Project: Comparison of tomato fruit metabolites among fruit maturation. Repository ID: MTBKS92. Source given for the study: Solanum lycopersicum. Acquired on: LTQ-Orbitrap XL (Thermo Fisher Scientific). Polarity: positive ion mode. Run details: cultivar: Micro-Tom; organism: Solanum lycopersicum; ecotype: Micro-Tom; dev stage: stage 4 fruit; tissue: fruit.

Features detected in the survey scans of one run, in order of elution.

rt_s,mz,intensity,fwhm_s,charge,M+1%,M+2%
1274,679.297,5.0e4,11,1,43,-
1277,638.320,7.1e4,20,2,75,-
1277,663.192,4.3e4,10,-,-,-
1279,541.281,4.7e4,21,-,-,-
1279,918.470,4.5e4,13,-,-,-
1279,968.506,4.5e4,10,1,61,-
1280,550.228,9.8e4,18,1,37,-
1282,608.379,5.5e4,12,1,36,-
1283,714.333,4.6e4,11,-,-,-
1283,235.184,3.8e4,51,-,-,-
1286,551.213,4.2e4,10,-,-,-
1287,568.239,5.6e4,9,1,32,-
1287,482.285,5.2e4,21,-,-,-
1288,918.449,1.6e5,7,1,51,-
1288,1020.298,1.5e5,11,1,58,13
1288,918.652,6.7e4,16,-,-,-
1288,918.686,5.0e4,15,-,-,-
1288,499.181,4.5e4,11,-,-,-
1288,1152.679,3.9e4,17,1,67,-
1289,918.556,1.9e5,15,-,-,-
1289,516.208,5.0e4,9,-,-,-
1289,969.402,4.7e4,10,2,100,-
1289,324.813,4.0e4,14,3,73,-
1291,470.747,2.8e5,14,2,42,-
1291,198.895,7.2e4,15,-,-,-
1291,487.218,7.1e4,16,-,-,-
1291,919.606,4.8e4,14,-,-,-
1291,314.163,4.6e4,11,-,-,-
1291,809.357,4.5e4,7,-,-,-
1291,189.737,4.4e4,20,-,-,-
1291,201.127,4.4e4,10,-,-,-
1291,918.251,4.3e4,6,3,244,-
1291,918.749,3.9e4,14,-,-,-
1291,577.469,3.8e4,6,-,-,-
1292,579.289,3.0e5,9,2,59,-
1292,378.730,2.7e5,14,2,53,-
1292,919.538,2.3e5,17,1,25,-
1292,459.756,1.9e5,12,2,46,-
1292,229.627,1.5e5,15,2,16,-
1292,319.489,1.4e5,15,3,48,-
